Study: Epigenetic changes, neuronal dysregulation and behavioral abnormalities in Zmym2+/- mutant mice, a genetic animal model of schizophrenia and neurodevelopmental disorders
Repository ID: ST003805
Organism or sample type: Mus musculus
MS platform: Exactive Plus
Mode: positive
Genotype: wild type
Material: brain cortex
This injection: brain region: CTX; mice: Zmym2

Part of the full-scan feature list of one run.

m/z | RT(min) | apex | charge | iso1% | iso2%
889.528 | 8.68 | 2.3e6 | 1 | 45 | -
872.539 | 8.68 | 1.0e6 | - | - | -
772.527 | 8.69 | 2.0e6 | 1 | 52 | 13
748.575 | 8.70 | 3.4e6 | 1 | 18 | -
769.554 | 8.70 | 1.1e6 | - | - | -
746.569 | 8.71 | 2.9e7 | 1 | 45 | -
766.561 | 8.71 | 2.3e6 | 1 | 42 | -
577.519 | 8.71 | 2.2e6 | 1 | 50 | -
855.569 | 8.71 | 3.8e6 | - | - | -
537.535 | 8.71 | 3.7e6 | 1 | 36 | 9
832.584 | 8.72 | 9.2e7 | 1 | 54 | 15
790.537 | 8.72 | 3.4e7 | 1 | 49 | 14
728.603 | 8.72 | 6.2e6 | 1 | 44 | 10
710.592 | 8.72 | 8.4e5 | 1 | 49 | 16
854.566 | 8.73 | 6.8e6 | - | - | -
762.528 | 8.73 | 5.0e6 | 1 | 43 | -
750.585 | 8.73 | 9.0e6 | 1 | 46 | 12
812.518 | 8.73 | 3.6e6 | 1 | 53 | 16
856.575 | 8.73 | 1.2e6 | - | - | -
939.543 | 8.73 | 9.2e5 | 1 | 53 | -
882.600 | 8.74 | 1.7e6 | 1 | 59 | 21
840.553 | 8.75 | 6.5e6 | 1 | 52 | 13
830.566 | 8.75 | 3.3e6 | 1 | 53 | -
748.527 | 8.75 | 1.4e6 | 1 | 73 | -
841.526 | 8.75 | 1.1e6 | 1 | 60 | -
742.535 | 8.76 | 2.4e6 | 1 | 39 | -
756.550 | 8.76 | 2.7e7 | 1 | 44 | -
785.587 | 8.76 | 1.6e7 | 1 | 28 | 6
757.054 | 8.76 | 2.0e6 | 1 | 25 | -
718.573 | 8.76 | 1.7e6 | 1 | 56 | -
824.538 | 8.76 | 1.0e6 | 1 | 45 | -
747.061 | 8.76 | 7.4e5 | - | - | -
745.557 | 8.77 | 4.6e6 | 2 | 83 | -
808.584 | 8.77 | 8.5e7 | - | - | -
768.546 | 8.77 | 2.3e6 | - | - | -
735.627 | 8.77 | 2.2e6 | - | - | -
788.519 | 8.78 | 9.3e5 | - | - | -
753.537 | 8.78 | 1.3e6 | 2 | 97 | -
734.569 | 8.79 | 1.4e9 | 1 | 45 | 11
809.587 | 8.79 | 4.5e7 | 1 | 27 | -
766.536 | 8.79 | 1.8e7 | 1 | 51 | -
242.534 | 8.79 | 7.7e5 | - | - | -
692.521 | 8.80 | 7.9e5 | - | - | -
739.582 | 8.80 | 7.9e5 | - | - | -
816.553 | 8.82 | 1.3e6 | 1 | 64 | -
651.532 | 8.82 | 8.5e5 | - | - | -
778.535 | 8.82 | 1.8e6 | 1 | 56 | -
792.622 | 8.82 | 1.5e6 | 1 | 59 | -
820.583 | 8.83 | 2.8e6 | 1 | 59 | -
906.595 | 8.83 | 2.0e6 | - | - | -
836.542 | 8.84 | 5.9e7 | 1 | 51 | 15
627.534 | 8.84 | 6.5e6 | 1 | 50 | 13
858.525 | 8.84 | 3.6e6 | 1 | 50 | 18
788.543 | 8.84 | 3.2e6 | 1 | 59 | -
858.599 | 8.84 | 2.6e6 | 1 | 63 | -
887.564 | 8.84 | 3.5e6 | 1 | 56 | 21
731.606 | 8.85 | 4.6e8 | 1 | 47 | 11
904.590 | 8.85 | 1.1e7 | 1 | 59 | -
753.587 | 8.85 | 4.6e6 | 1 | 51 | 12
772.584 | 8.85 | 4.3e6 | 1 | 42 | 12
734.610 | 8.85 | 3.5e6 | - | - | -
909.545 | 8.85 | 1.5e6 | 1 | 50 | -
790.574 | 8.87 | 2.8e6 | 1 | 56 | -
796.584 | 8.88 | 8.8e6 | 1 | 51 | 15
748.527 | 8.88 | 7.5e7 | 1 | 47 | 15
834.599 | 8.88 | 6.2e6 | 1 | 51 | 15
792.588 | 8.88 | 4.0e6 | 1 | 51 | 17
770.508 | 8.88 | 3.2e6 | 1 | 51 | -
754.536 | 8.88 | 1.4e6 | 1 | 48 | -
772.076 | 8.91 | 3.0e6 | - | - | -
818.637 | 8.91 | 1.8e6 | 1 | 40 | 17
744.588 | 8.91 | 1.2e6 | 1 | 35 | -
812.541 | 8.91 | 3.0e6 | 1 | 54 | -
220.169 | 8.91 | 8.1e5 | - | - | -
760.584 | 8.92 | 1.3e9 | 1 | 47 | 12
771.573 | 8.92 | 3.8e6 | - | - | -
783.065 | 8.92 | 1.3e6 | - | - | -
399.770 | 8.93 | 9.7e5 | 2 | 55 | -
767.577 | 8.93 | 9.2e5 | - | - | -
779.558 | 8.94 | 9.5e5 | 2 | 106 | -
724.527 | 8.95 | 2.1e7 | 1 | 43 | 15
718.537 | 8.95 | 1.3e7 | 1 | 44 | 11
760.452 | 8.95 | 1.2e6 | - | - | -
762.519 | 8.95 | 9.0e5 | - | - | -
850.555 | 8.95 | 7.3e5 | - | - | -
700.528 | 8.95 | 8.8e5 | 1 | 52 | -
773.078 | 8.95 | 7.3e5 | - | - | -
760.642 | 8.96 | 4.4e6 | 1 | 46 | -
766.572 | 8.96 | 1.4e6 | - | - | -
810.600 | 8.98 | 3.8e7 | 1 | 49 | 15
782.565 | 8.98 | 2.1e7 | 1 | 46 | -
548.540 | 8.98 | 1.5e7 | 1 | 38 | 8
768.587 | 8.98 | 4.4e6 | 1 | 58 | 15
746.510 | 8.98 | 9.0e5 | 1 | 55 | -
727.543 | 8.98 | 8.7e5 | - | - | -
566.550 | 8.98 | 4.2e7 | 1 | 38 | 8
768.552 | 8.98 | 6.3e6 | 1 | 47 | -
858.524 | 8.98 | 7.4e5 | - | - | -
774.542 | 9.00 | 2.9e7 | 1 | 50 | 17
588.532 | 9.00 | 5.0e6 | 1 | 37 | 8
796.524 | 9.00 | 3.1e6 | 1 | 39 | -
832.583 | 9.00 | 1.5e6 | - | - | -
798.540 | 9.00 | 1.3e6 | - | - | -
867.544 | 9.00 | 8.5e5 | 1 | 50 | -
777.558 | 9.01 | 1.4e6 | 1 | 29 | -
770.562 | 9.01 | 1.3e6 | - | - | -
610.184 | 9.01 | 3.5e6 | 1 | 60 | 41
748.585 | 9.02 | 3.2e7 | 1 | 45 | 13
733.621 | 9.02 | 8.8e6 | 1 | 44 | 13
818.604 | 9.02 | 1.3e6 | 1 | 64 | 16
757.622 | 9.02 | 9.4e5 | 1 | 53 | -
857.585 | 9.03 | 1.4e6 | - | - | -
834.600 | 9.04 | 2.0e8 | 1 | 54 | 16
792.553 | 9.04 | 1.9e8 | 1 | 51 | 15
814.534 | 9.04 | 6.7e6 | - | - | -
856.582 | 9.04 | 2.7e6 | - | - | -
772.629 | 9.04 | 1.3e6 | - | - | -
651.533 | 9.04 | 9.3e5 | 1 | 54 | -
815.537 | 9.05 | 3.4e6 | - | - | -
750.543 | 9.07 | 1.5e7 | 1 | 49 | 13
786.600 | 9.07 | 2.4e8 | 1 | 50 | 13
658.539 | 9.07 | 1.6e6 | 1 | 49 | -
745.620 | 9.07 | 1.5e6 | 1 | 54 | -
816.541 | 9.07 | 1.0e6 | 1 | 22 | -
744.553 | 9.08 | 1.9e7 | 1 | 45 | 15
808.582 | 9.08 | 4.7e6 | 1 | 53 | -
794.604 | 9.08 | 3.2e6 | 1 | 53 | 17
766.536 | 9.08 | 9.9e5 | 1 | 60 | -
762.544 | 9.09 | 1.8e6 | - | - | -
727.545 | 9.09 | 8.1e5 | 1 | 38 | -
720.589 | 9.10 | 3.0e7 | 1 | 42 | 11
718.574 | 9.10 | 1.2e7 | 1 | 45 | -
676.527 | 9.10 | 1.1e6 | - | - | -
771.562 | 9.10 | 3.8e6 | - | - | -
763.549 | 9.10 | 1.0e6 | - | - | -
568.567 | 9.10 | 7.6e5 | 1 | 47 | -
627.533 | 9.11 | 9.0e5 | 1 | 54 | -
810.600 | 9.12 | 4.7e8 | 1 | 51 | 14
768.553 | 9.12 | 1.5e8 | 1 | 48 | 13
790.534 | 9.14 | 7.1e6 | 1 | 51 | -
860.615 | 9.14 | 4.5e6 | 1 | 57 | 18
592.566 | 9.14 | 7.4e5 | 1 | 41 | -
832.581 | 9.15 | 8.8e6 | 1 | 53 | -
634.540 | 9.15 | 4.3e6 | 1 | 43 | 10
818.567 | 9.15 | 9.0e5 | 1 | 47 | -
774.600 | 9.16 | 3.5e7 | 1 | 47 | 12
838.559 | 9.16 | 3.0e6 | 1 | 51 | -
639.496 | 9.16 | 1.0e6 | 1 | 36 | -
796.582 | 9.17 | 2.2e6 | 1 | 48 | -
782.567 | 9.18 | 1.8e6 | - | - | -
917.559 | 9.18 | 8.0e5 | 1 | 67 | -
778.616 | 9.18 | 1.3e6 | 1 | 44 | -
738.543 | 9.18 | 1.1e6 | 1 | 44 | -
886.631 | 9.18 | 9.0e5 | 1 | 70 | 22
824.616 | 9.18 | 7.9e5 | - | - | -
565.567 | 9.19 | 8.1e6 | 1 | 40 | 8
858.597 | 9.19 | 1.3e6 | 1 | 47 | -
756.634 | 9.19 | 8.0e5 | - | - | -
820.624 | 9.19 | 1.4e6 | 1 | 53 | 16
837.619 | 9.20 | 8.6e6 | 1 | 28 | -
798.644 | 9.20 | 7.4e5 | 1 | 72 | -
768.587 | 9.20 | 4.1e6 | 1 | 45 | 10
562.519 | 9.20 | 2.5e6 | 1 | 43 | -
553.459 | 9.20 | 1.2e6 | 1 | 35 | -
746.606 | 9.21 | 7.7e7 | 1 | 47 | 13
790.560 | 9.21 | 8.8e6 | 1 | 48 | -
744.589 | 9.21 | 5.0e6 | 1 | 46 | -
724.525 | 9.21 | 2.1e6 | 1 | 43 | -
548.504 | 9.21 | 2.1e7 | 1 | 42 | 9
475.414 | 9.21 | 1.7e6 | 1 | 32 | -
869.560 | 9.21 | 1.4e6 | - | - | -
812.543 | 9.21 | 1.2e6 | 1 | 58 | -
702.543 | 9.22 | 1.8e7 | 1 | 44 | 17
762.600 | 9.24 | 5.4e8 | 1 | 47 | 12
773.590 | 9.24 | 3.0e6 | 2 | 83 | -
720.553 | 9.24 | 2.4e6 | 1 | 45 | 13
785.083 | 9.24 | 1.4e6 | 1 | 30 | -
784.581 | 9.24 | 1.9e7 | 1 | 47 | -
820.656 | 9.24 | 7.7e5 | - | - | -
814.618 | 9.25 | 2.3e6 | 1 | 26 | -
763.661 | 9.25 | 1.0e6 | - | - | -
752.559 | 9.26 | 2.5e7 | - | - | -
841.577 | 9.26 | 3.3e6 | - | - | -
862.555 | 9.26 | 8.0e5 | 1 | 61 | -
753.562 | 9.27 | 1.2e7 | 1 | 34 | 13
840.574 | 9.27 | 5.8e6 | - | - | -
694.495 | 9.27 | 4.7e6 | 1 | 47 | 11
774.541 | 9.27 | 2.4e6 | 1 | 55 | -
685.435 | 9.27 | 1.4e6 | 1 | 52 | 15
842.578 | 9.27 | 9.4e5 | - | - | -
663.453 | 9.28 | 2.8e7 | 1 | 45 | 11
680.480 | 9.28 | 1.3e7 | 1 | 48 | 11
660.556 | 9.28 | 2.3e6 | 1 | 41 | 13
721.506 | 9.28 | 1.7e6 | 1 | 45 | -
796.620 | 9.28 | 1.5e6 | 1 | 46 | -
800.613 | 9.28 | 1.1e6 | 1 | 50 | -
781.618 | 9.28 | 1.4e6 | 1 | 37 | -
551.502 | 9.29 | 1.1e6 | 1 | 50 | -
759.637 | 9.30 | 2.6e7 | 1 | 50 | 13
794.568 | 9.30 | 6.4e6 | 1 | 58 | 15
818.605 | 9.30 | 1.3e6 | 1 | 54 | -
776.558 | 9.30 | 1.1e8 | 1 | 50 | -
798.539 | 9.30 | 1.2e7 | 1 | 50 | -
586.540 | 9.30 | 4.7e6 | 1 | 40 | -
313.273 | 9.30 | 9.9e5 | 1 | 24 | -
781.581 | 9.31 | 9.2e5 | - | - | -
778.568 | 9.32 | 1.7e7 | - | - | -
839.634 | 9.32 | 4.4e6 | - | - | -
800.550 | 9.32 | 1.8e6 | - | - | -
862.631 | 9.32 | 1.8e6 | 1 | 60 | 23
821.624 | 9.32 | 9.1e5 | - | - | -
824.615 | 9.32 | 7.5e5 | - | - | -
770.605 | 9.32 | 1.0e6 | 1 | 54 | -
820.620 | 9.33 | 1.4e6 | - | - | -
801.558 | 9.34 | 9.4e5 | - | - | -
728.558 | 9.34 | 1.3e7 | 1 | 42 | 11
779.575 | 9.34 | 5.1e6 | 1 | 32 | -
772.621 | 9.34 | 1.7e6 | 1 | 57 | -
750.540 | 9.34 | 1.4e6 | 1 | 59 | -
811.100 | 9.36 | 1.2e6 | 1 | 22 | -
770.569 | 9.36 | 1.8e6 | - | - | -
826.572 | 9.36 | 9.5e5 | 1 | 54 | 23
789.680 | 9.36 | 9.5e5 | - | - | -
794.605 | 9.36 | 8.1e5 | 1 | 55 | -
788.616 | 9.37 | 5.6e8 | 1 | 50 | 13
746.569 | 9.37 | 1.4e7 | 1 | 48 | 12
774.541 | 9.37 | 4.1e6 | 1 | 40 | -
799.605 | 9.37 | 1.9e6 | 2 | 108 | -
771.573 | 9.37 | 8.5e5 | - | - | -
752.558 | 9.38 | 4.3e7 | 1 | 46 | 13
846.667 | 9.38 | 8.6e5 | 1 | 50 | 25
755.573 | 9.39 | 1.2e6 | - | - | -
838.631 | 9.41 | 2.5e7 | 1 | 56 | 17
796.584 | 9.41 | 2.7e7 | 1 | 50 | 14
818.566 | 9.41 | 3.1e6 | 1 | 45 | 15
861.617 | 9.41 | 8.4e5 | - | - | -
594.582 | 9.42 | 3.9e6 | 1 | 39 | 11
576.571 | 9.42 | 1.1e6 | 1 | 54 | 11
860.613 | 9.43 | 1.4e6 | - | - | -
612.556 | 9.43 | 6.5e6 | 1 | 46 | 9
895.575 | 9.44 | 1.6e6 | 1 | 52 | -
616.564 | 9.44 | 1.5e6 | 1 | 37 | 8
617.511 | 9.44 | 3.5e6 | 1 | 40 | 11
776.615 | 9.45 | 2.3e6 | 1 | 50 | 10
626.572 | 9.45 | 1.3e6 | 1 | 48 | 12
772.585 | 9.45 | 1.8e6 | 1 | 45 | -
836.613 | 9.46 | 2.1e6 | 1 | 54 | -
814.631 | 9.46 | 2.2e7 | 1 | 51 | 16
805.678 | 9.46 | 2.1e6 | 1 | 51 | -
864.648 | 9.47 | 1.1e6 | 1 | 52 | 19
785.653 | 9.47 | 8.1e5 | - | - | -
822.642 | 9.48 | 2.7e7 | 1 | 51 | 15
800.661 | 9.48 | 1.6e7 | 1 | 50 | 16
782.650 | 9.48 | 4.0e6 | 1 | 54 | 17
811.668 | 9.50 | 3.7e6 | 1 | 48 | 15
686.572 | 9.50 | 1.8e6 | 1 | 47 | 15
831.697 | 9.50 | 1.1e6 | 1 | 53 | -
691.527 | 9.51 | 1.4e6 | 1 | 51 | -
562.520 | 9.51 | 9.9e5 | 1 | 46 | -
746.606 | 9.52 | 2.8e6 | 1 | 50 | -
864.634 | 9.53 | 7.3e5 | - | - | -
704.559 | 9.53 | 3.2e6 | 1 | 46 | 19
808.666 | 9.53 | 1.5e6 | 1 | 55 | -
748.622 | 9.54 | 1.5e7 | 1 | 46 | 12
848.659 | 9.54 | 1.3e7 | 1 | 55 | 16
826.677 | 9.54 | 6.1e6 | 1 | 53 | 17
770.603 | 9.54 | 1.3e6 | 1 | 57 | -
890.638 | 9.55 | 1.6e6 | 1 | 50 | 21
810.680 | 9.55 | 8.4e5 | - | - | -
778.575 | 9.56 | 3.4e6 | 1 | 48 | -
802.632 | 9.56 | 1.7e6 | - | - | -
822.601 | 9.56 | 1.4e6 | 1 | 52 | 22
638.572 | 9.56 | 1.4e6 | - | - | -
643.528 | 9.56 | 9.3e5 | - | - | -
628.552 | 9.56 | 9.1e5 | 1 | 44 | 13
662.572 | 9.57 | 2.9e7 | 1 | 45 | 11
676.587 | 9.57 | 7.5e6 | 1 | 47 | 12
804.590 | 9.57 | 1.4e6 | - | - | -
803.636 | 9.57 | 9.6e5 | - | - | -
865.650 | 9.57 | 8.4e5 | - | - | -
341.305 | 9.58 | 9.3e5 | 1 | 21 | -
667.527 | 9.59 | 2.3e7 | 1 | 46 | 11
683.501 | 9.59 | 3.0e6 | 1 | 49 | 15
864.649 | 9.59 | 1.3e6 | - | - | -
684.203 | 9.60 | 2.9e6 | 1 | 67 | 49
806.648 | 9.61 | 8.3e6 | 1 | 52 | -
824.658 | 9.62 | 5.4e6 | 1 | 51 | -
593.598 | 9.62 | 4.2e6 | 1 | 44 | 10
784.666 | 9.62 | 3.3e6 | 1 | 54 | 15
802.677 | 9.62 | 3.0e6 | 1 | 50 | 13
646.614 | 9.62 | 1.3e6 | 1 | 45 | -
668.594 | 9.62 | 9.5e5 | 1 | 49 | 12
752.557 | 9.64 | 2.4e6 | 1 | 49 | -
730.575 | 9.65 | 1.5e7 | 1 | 45 | 12
772.622 | 9.65 | 2.3e6 | 1 | 51 | -
812.614 | 9.65 | 1.1e6 | - | - | -
790.632 | 9.65 | 1.3e7 | 1 | 48 | 13
832.664 | 9.66 | 2.3e7 | 1 | 53 | 15
774.637 | 9.66 | 3.4e6 | 1 | 45 | 12
840.647 | 9.66 | 1.2e6 | 1 | 50 | 13
793.674 | 9.66 | 8.9e5 | 1 | 32 | -
679.431 | 9.66 | 1.5e6 | 1 | 48 | 13
780.590 | 9.67 | 2.5e7 | 1 | 51 | 19
810.682 | 9.67 | 1.5e7 | 1 | 51 | 16
802.572 | 9.67 | 3.8e6 | 1 | 48 | -
792.672 | 9.67 | 1.4e6 | - | - | -
848.638 | 9.67 | 1.1e6 | 1 | 52 | 24
824.554 | 9.67 | 7.7e5 | 1 | 51 | -
836.658 | 9.69 | 7.9e6 | 1 | 54 | 14
814.676 | 9.69 | 4.0e6 | 1 | 54 | 15
579.535 | 9.69 | 1.9e6 | 1 | 44 | -
796.666 | 9.69 | 1.0e6 | 1 | 61 | -
866.663 | 9.72 | 3.4e6 | 1 | 57 | 18
824.616 | 9.72 | 1.4e6 | 1 | 56 | 18
756.590 | 9.73 | 3.7e6 | 1 | 52 | 14
804.590 | 9.73 | 2.1e6 | 1 | 51 | -
628.588 | 9.73 | 1.5e6 | 1 | 42 | -
816.648 | 9.74 | 1.4e7 | 1 | 51 | 15
787.669 | 9.74 | 6.8e6 | 1 | 50 | 13
619.527 | 9.74 | 4.2e6 | 1 | 40 | 9
614.572 | 9.74 | 3.7e6 | 1 | 42 | 11
838.630 | 9.74 | 1.6e6 | 1 | 49 | -
774.601 | 9.74 | 1.4e6 | 1 | 58 | 14
809.656 | 9.74 | 8.4e5 | - | - | -
808.664 | 9.74 | 1.9e6 | - | - | -
835.665 | 9.79 | 2.1e6 | - | - | -
813.685 | 9.79 | 1.2e7 | 1 | 54 | 15
820.664 | 9.82 | 3.0e6 | 1 | 49 | 15
806.606 | 9.82 | 1.9e6 | 1 | 55 | 17
798.682 | 9.82 | 9.4e5 | 1 | 54 | 14
838.674 | 9.82 | 9.1e5 | 1 | 53 | 18
842.664 | 9.85 | 3.1e6 | 1 | 52 | 15
644.596 | 9.85 | 1.1e6 | 1 | 44 | 11
645.543 | 9.86 | 2.7e6 | 1 | 42 | 10
622.614 | 9.86 | 1.1e6 | 1 | 45 | 11
640.588 | 9.87 | 2.3e6 | 1 | 41 | 9
654.603 | 9.87 | 8.5e5 | 1 | 49 | 10
833.711 | 9.88 | 1.2e6 | 1 | 52 | 16
850.674 | 9.89 | 2.7e7 | 1 | 53 | 17
810.682 | 9.89 | 3.8e6 | 1 | 58 | -
866.648 | 9.89 | 1.4e6 | 1 | 57 | 21
828.693 | 9.89 | 1.6e7 | 1 | 55 | 16
648.629 | 9.90 | 5.4e6 | 1 | 47 | 11
630.618 | 9.91 | 1.4e6 | 1 | 48 | 11
670.611 | 9.91 | 3.6e6 | 1 | 45 | 11
776.653 | 9.94 | 9.7e5 | 1 | 50 | 15
656.583 | 9.94 | 8.4e5 | 1 | 45 | -
801.685 | 9.96 | 1.0e6 | 1 | 48 | 14
808.622 | 9.98 | 1.5e6 | 1 | 55 | 23
780.588 | 10.01 | 7.8e5 | 1 | 50 | -
758.606 | 10.02 | 4.2e6 | 1 | 50 | 16
794.686 | 10.02 | 8.5e5 | - | - | -
812.698 | 10.02 | 7.4e6 | 1 | 53 | 16
834.680 | 10.03 | 1.6e7 | 1 | 55 | 16
830.708 | 10.03 | 1.2e6 | 1 | 53 | 15
853.693 | 10.03 | 1.2e6 | 1 | 28 | -
647.459 | 10.06 | 3.7e7 | 1 | 46 | 11
685.414 | 10.06 | 1.9e6 | 1 | 44 | 14
818.664 | 10.06 | 1.1e6 | 1 | 53 | 15
669.441 | 10.06 | 9.5e5 | 1 | 41 | 10
864.690 | 10.09 | 1.4e6 | 1 | 51 | 16
784.622 | 10.09 | 1.2e6 | 1 | 54 | 20
647.559 | 10.10 | 2.1e6 | 1 | 44 | -
607.566 | 10.10 | 7.9e5 | 1 | 43 | -
642.604 | 10.13 | 1.2e6 | 1 | 42 | 11
836.695 | 10.14 | 1.8e6 | 1 | 47 | 15
815.700 | 10.15 | 3.7e6 | 1 | 53 | 14
844.680 | 10.19 | 5.8e6 | 1 | 54 | 16
758.222 | 10.19 | 1.9e6 | 1 | 69 | 56
870.695 | 10.24 | 2.0e6 | 1 | 56 | 18
672.627 | 10.26 | 1.2e6 | 1 | 49 | 11
650.645 | 10.26 | 8.2e5 | 1 | 49 | 13
684.614 | 10.32 | 8.3e5 | 1 | 45 | 12
858.696 | 10.38 | 7.7e5 | 1 | 56 | 17
872.711 | 10.58 | 6.7e6 | 1 | 55 | 17
828.687 | 10.58 | 1.9e6 | 1 | 59 | 19
819.626 | 10.58 | 6.7e6 | 1 | 57 | 18
814.671 | 10.58 | 6.4e6 | 1 | 60 | 18
835.600 | 10.58 | 1.8e6 | 1 | 59 | 20
550.556 | 10.69 | 1.2e6 | 1 | 41 | -
832.241 | 10.75 | 1.3e6 | 1 | 75 | 60
578.587 | 11.10 | 7.4e5 | 1 | 40 | -
812.655 | 11.13 | 9.5e6 | 1 | 60 | 18
817.610 | 11.13 | 5.1e6 | 1 | 60 | 18
826.671 | 11.13 | 3.6e6 | 1 | 63 | 20
795.628 | 11.13 | 1.8e6 | 1 | 60 | 20
833.584 | 11.13 | 1.1e6 | 1 | 57 | 24
887.689 | 11.22 | 1.8e6 | 1 | 66 | 21
882.734 | 11.22 | 1.7e6 | 1 | 69 | 22
906.260 | 11.26 | 1.0e6 | 1 | 86 | 74
441.298 | 11.33 | 9.9e5 | - | - | -
363.253 | 11.34 | 7.4e5 | - | - | -
768.707 | 11.39 | 8.1e5 | 1 | 55 | 15
338.342 | 11.42 | 7.6e5 | 1 | 25 | -
419.316 | 11.44 | 2.8e6 | - | - | -
450.358 | 11.44 | 9.3e5 | - | - | -
794.723 | 11.51 | 9.9e5 | 1 | 58 | -
782.723 | 11.55 | 8.0e5 | - | - | -
420.319 | 11.60 | 8.2e5 | - | - | -
820.739 | 11.63 | 8.9e5 | 1 | 56 | -
